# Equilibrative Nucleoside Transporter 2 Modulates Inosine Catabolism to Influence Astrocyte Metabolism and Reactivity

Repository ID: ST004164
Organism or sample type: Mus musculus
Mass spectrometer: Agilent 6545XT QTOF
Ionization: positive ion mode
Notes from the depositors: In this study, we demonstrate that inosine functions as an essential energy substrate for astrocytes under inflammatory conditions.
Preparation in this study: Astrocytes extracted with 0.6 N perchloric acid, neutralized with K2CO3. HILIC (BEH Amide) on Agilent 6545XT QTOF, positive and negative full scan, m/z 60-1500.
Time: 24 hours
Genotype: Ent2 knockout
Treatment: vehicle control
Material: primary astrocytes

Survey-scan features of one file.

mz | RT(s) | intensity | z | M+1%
162.955 | 346 | 4.4e2 | - | -
102.091 | 347 | 5.3e2 | - | -
771.881 | 347 | 4.7e2 | - | -
290.145 | 348 | 4.4e2 | - | -
205.154 | 349 | 1.3e3 | - | -
726.150 | 350 | 8.5e2 | - | -
146.165 | 350 | 4.5e2 | - | -
338.075 | 350 | 1.5e3 | - | -
215.223 | 350 | 1.2e3 | - | -
138.066 | 350 | 3.9e2 | - | -
103.086 | 350 | 3.3e2 | - | -
112.112 | 351 | 4.8e2 | - | -
109.064 | 351 | 3.4e2 | - | -
174.896 | 351 | 6.7e2 | - | -
196.877 | 351 | 4.8e2 | - | -
85.084 | 351 | 4.4e2 | - | -
109.075 | 351 | 3.4e2 | - | -
743.084 | 352 | 1.4e3 | 3 | 88
104.071 | 352 | 5.7e2 | - | -
212.851 | 352 | 4.3e2 | - | -
198.196 | 352 | 4.1e2 | - | -
122.081 | 352 | 3.7e2 | - | -
103.955 | 352 | 3.4e2 | - | -
405.008 | 352 | 8.6e2 | - | -
59.060 | 352 | 6.7e2 | - | -
107.086 | 352 | 2.7e2 | - | -
712.188 | 353 | 4.1e2 | - | -
344.058 | 353 | 7.4e2 | - | -
304.065 | 353 | 5.7e2 | - | -
128.070 | 353 | 3.9e2 | - | -
202.179 | 353 | 3.7e2 | - | -
56.049 | 353 | 3.0e2 | - | -
322.076 | 354 | 9.8e2 | - | -
130.050 | 354 | 5.9e2 | - | -
139.075 | 354 | 4.8e2 | - | -
112.051 | 354 | 4.0e2 | - | -
258.060 | 354 | 3.3e2 | - | -
1014.994 | 354 | 1.2e3 | - | -
1036.974 | 354 | 4.6e2 | - | -
121.101 | 355 | 4.7e2 | - | -
1052.949 | 355 | 4.5e2 | - | -
127.075 | 355 | 3.2e2 | - | -
510.006 | 356 | 7.5e2 | - | -
182.081 | 356 | 5.7e2 | - | -
101.060 | 356 | 4.7e2 | - | -
583.912 | 356 | 6.6e2 | - | -
546.959 | 356 | 6.0e2 | - | -
82.998 | 357 | 5.8e2 | - | -
547.957 | 357 | 4.1e2 | - | -
153.091 | 357 | 3.3e2 | - | -
165.054 | 357 | 3.0e2 | - | -
567.938 | 357 | 1.2e3 | - | -
551.964 | 357 | 5.6e2 | - | -
605.893 | 357 | 3.7e2 | - | -
152.070 | 357 | 3.1e2 | - | -
113.060 | 358 | 5.5e2 | - | -
123.117 | 358 | 3.5e2 | - | -
99.044 | 359 | 6.0e2 | - | -
111.044 | 359 | 3.7e2 | - | -
109.051 | 359 | 4.8e2 | - | -
100.075 | 360 | 3.1e2 | - | -
135.044 | 360 | 2.4e2 | - | -
124.086 | 361 | 3.5e2 | - | -
463.316 | 361 | 3.1e2 | - | -
438.116 | 362 | 1.0e3 | - | -
139.051 | 362 | 4.1e2 | - | -
152.057 | 362 | 6.9e2 | - | -
202.179 | 362 | 5.3e2 | - | -
169.085 | 362 | 4.7e2 | - | -
429.239 | 362 | 3.1e2 | - | -
174.896 | 362 | 2.5e2 | - | -
111.080 | 363 | 6.3e2 | - | -
466.012 | 363 | 4.8e2 | - | -
137.096 | 363 | 4.1e2 | - | -
110.071 | 363 | 1.0e3 | - | -
734.864 | 363 | 9.7e2 | 2 | 62
735.114 | 363 | 9.2e2 | - | -
734.612 | 363 | 6.2e2 | - | -
980.150 | 363 | 5.0e2 | - | -
481.986 | 363 | 4.8e2 | - | -
123.055 | 363 | 3.4e2 | - | -
130.159 | 363 | 3.1e2 | - | -
979.480 | 364 | 9.6e2 | - | -
979.815 | 364 | 8.3e2 | - | -
93.070 | 364 | 7.6e2 | - | -
165.054 | 364 | 3.3e2 | - | -
98.976 | 365 | 1.1e3 | - | -
437.302 | 365 | 3.8e2 | - | -
223.977 | 365 | 6.3e2 | - | -
180.904 | 365 | 3.8e2 | - | -
212.851 | 366 | 5.0e2 | - | -
174.896 | 366 | 3.6e2 | - | -
115.087 | 366 | 6.8e2 | - | -
196.877 | 366 | 5.3e2 | - | -
103.086 | 366 | 4.4e2 | - | -
73.085 | 366 | 4.2e2 | - | -
140.126 | 366 | 3.0e2 | - | -
152.070 | 366 | 2.8e2 | - | -
218.859 | 366 | 2.5e2 | - | -
133.097 | 367 | 6.9e2 | - | -
176.875 | 367 | 3.1e2 | - | -
112.087 | 367 | 9.1e2 | - | -
160.901 | 367 | 5.1e2 | - | -
640.043 | 367 | 3.7e2 | - | -
71.049 | 367 | 3.6e2 | - | -
114.103 | 368 | 1.5e3 | - | -
98.060 | 368 | 6.9e2 | - | -
131.128 | 368 | 6.1e2 | - | -
127.098 | 368 | 5.1e2 | - | -
128.070 | 368 | 4.3e2 | - | -
88.076 | 368 | 4.2e2 | - | -
109.076 | 368 | 3.9e2 | - | -
157.108 | 368 | 3.6e2 | - | -
556.135 | 368 | 6.9e2 | - | -
375.097 | 368 | 6.5e2 | - | -
673.095 | 369 | 7.8e2 | - | -
657.120 | 369 | 4.0e2 | - | -
206.055 | 369 | 4.0e2 | - | -
219.109 | 369 | 3.3e2 | - | -
98.984 | 369 | 9.8e2 | - | -
810.134 | 369 | 4.3e2 | - | -
652.115 | 370 | 9.8e2 | - | -
506.955 | 370 | 5.7e2 | - | -
87.100 | 370 | 3.6e2 | - | -
935.968 | 370 | 7.3e2 | 2 | 97
1097.123 | 370 | 4.5e2 | - | -
137.097 | 370 | 3.3e2 | - | -
744.080 | 371 | 1.4e3 | - | -
84.045 | 371 | 8.1e2 | - | -
130.050 | 371 | 5.5e2 | - | -
624.316 | 371 | 5.2e2 | 3 | 63
669.076 | 371 | 4.3e2 | - | -
186.078 | 371 | 3.5e2 | - | -
155.107 | 371 | 2.8e2 | - | -
522.930 | 371 | 6.5e2 | - | -
182.081 | 371 | 5.6e2 | - | -
484.115 | 371 | 5.3e2 | - | -
653.111 | 372 | 6.7e2 | - | -
258.110 | 372 | 1.0e3 | - | -
307.083 | 372 | 6.5e2 | - | -
123.055 | 373 | 4.2e2 | - | -
446.133 | 373 | 3.2e2 | - | -
85.065 | 373 | 3.1e2 | - | -
144.113 | 374 | 7.4e2 | - | -
399.346 | 374 | 4.7e2 | - | -
79.054 | 374 | 3.8e2 | - | -
107.086 | 374 | 3.6e2 | - | -
429.240 | 374 | 3.4e2 | - | -
586.252 | 374 | 2.9e2 | - | -
122.096 | 374 | 2.6e2 | - | -
140.126 | 374 | 2.9e2 | - | -
125.071 | 375 | 3.6e2 | - | -
105.954 | 375 | 4.7e2 | - | -
103.086 | 376 | 3.4e2 | - | -
103.955 | 376 | 1.1e3 | - | -
96.080 | 377 | 7.9e2 | - | -
111.080 | 377 | 5.1e2 | - | -
90.935 | 377 | 4.5e2 | - | -
82.998 | 377 | 2.9e2 | - | -
210.196 | 377 | 2.6e2 | - | -
119.035 | 377 | 3.3e2 | - | -
234.832 | 377 | 2.7e2 | - | -
128.126 | 378 | 3.5e2 | - | -
113.115 | 378 | 3.5e2 | - | -
155.069 | 378 | 3.4e2 | - | -
212.851 | 379 | 4.5e2 | - | -
81.070 | 380 | 6.6e2 | - | -
437.302 | 380 | 3.0e2 | - | -
127.074 | 381 | 3.9e2 | - | -
521.945 | 381 | 5.5e2 | - | -
505.971 | 382 | 5.6e2 | - | -
543.927 | 382 | 4.3e2 | - | -
629.242 | 382 | 6.0e2 | - | -
463.317 | 382 | 3.0e2 | - | -
95.024 | 383 | 4.5e2 | - | -
153.091 | 383 | 3.9e2 | - | -
125.071 | 383 | 2.8e2 | - | -
359.122 | 383 | 2.4e2 | - | -
251.981 | 383 | 2.5e2 | - | -
99.099 | 384 | 5.5e2 | - | -
119.086 | 384 | 2.3e2 | - | -
301.152 | 385 | 1.0e3 | - | -
139.075 | 385 | 3.4e2 | - | -
165.054 | 385 | 3.1e2 | - | -
196.877 | 386 | 5.3e2 | - | -
176.875 | 386 | 4.7e2 | - | -
210.196 | 386 | 3.2e2 | - | -
147.169 | 386 | 4.9e2 | - | -
156.149 | 386 | 4.9e2 | - | -
203.223 | 387 | 1.0e3 | - | -
128.070 | 387 | 4.2e2 | - | -
90.110 | 387 | 3.6e2 | - | -
113.115 | 387 | 3.6e2 | - | -
85.065 | 387 | 5.3e2 | - | -
79.054 | 387 | 3.5e2 | - | -
102.091 | 388 | 4.9e2 | - | -
91.054 | 388 | 3.7e2 | - | -
56.049 | 388 | 4.9e2 | - | -
112.076 | 388 | 4.6e2 | - | -
67.055 | 388 | 4.2e2 | - | -
